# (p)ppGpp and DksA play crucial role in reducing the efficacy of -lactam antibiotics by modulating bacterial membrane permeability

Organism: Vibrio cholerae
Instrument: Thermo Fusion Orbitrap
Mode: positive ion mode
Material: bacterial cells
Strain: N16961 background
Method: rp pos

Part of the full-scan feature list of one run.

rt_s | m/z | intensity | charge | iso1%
662 | 606.3767 | 1.9e4 | - | -
664 | 463.2362 | 3.6e4 | - | -
664 | 734.4822 | 3.2e4 | - | -
664 | 614.5720 | 3.1e4 | - | -
664 | 563.5034 | 1.9e4 | - | -
664 | 97.1013 | 1.8e4 | - | -
664 | 271.2057 | 1.5e4 | - | -
664 | 289.2738 | 1.3e4 | - | -
664 | 628.5509 | 9.4e3 | - | -
665 | 299.2945 | 4.5e4 | - | -
665 | 352.3212 | 4.1e4 | - | -
665 | 603.5348 | 4.0e4 | 1 | 57
665 | 235.2057 | 3.0e4 | - | -
665 | 587.4647 | 2.1e4 | - | -
665 | 553.3690 | 1.8e4 | - | -
665 | 102.0996 | 1.6e4 | - | -
665 | 648.4682 | 1.3e4 | - | -
667 | 298.3104 | 3.7e4 | - | -
667 | 775.5486 | 2.9e4 | 1 | 37
667 | 449.2850 | 2.6e4 | - | -
667 | 552.5069 | 2.3e4 | - | -
667 | 542.8769 | 2.0e4 | - | -
667 | 557.8998 | 1.5e4 | - | -
667 | 392.2875 | 1.0e4 | - | -
667 | 227.2006 | 9.6e3 | - | -
669 | 363.3104 | 4.4e4 | - | -
669 | 319.2844 | 4.3e4 | - | -
669 | 680.4867 | 3.7e4 | - | -
669 | 321.3153 | 3.3e4 | - | -
669 | 715.4525 | 2.0e4 | - | -
669 | 582.5090 | 1.7e4 | - | -
669 | 767.5393 | 1.3e4 | - | -
669 | 124.0394 | 1.2e4 | - | -
671 | 247.2057 | 4.2e4 | - | -
671 | 528.4988 | 3.9e4 | - | -
671 | 712.4894 | 3.6e4 | 1 | 39
671 | 726.5042 | 2.1e4 | - | -
671 | 273.2214 | 1.8e4 | - | -
671 | 751.1829 | 1.2e4 | - | -
671 | 365.2324 | 1.1e4 | - | -
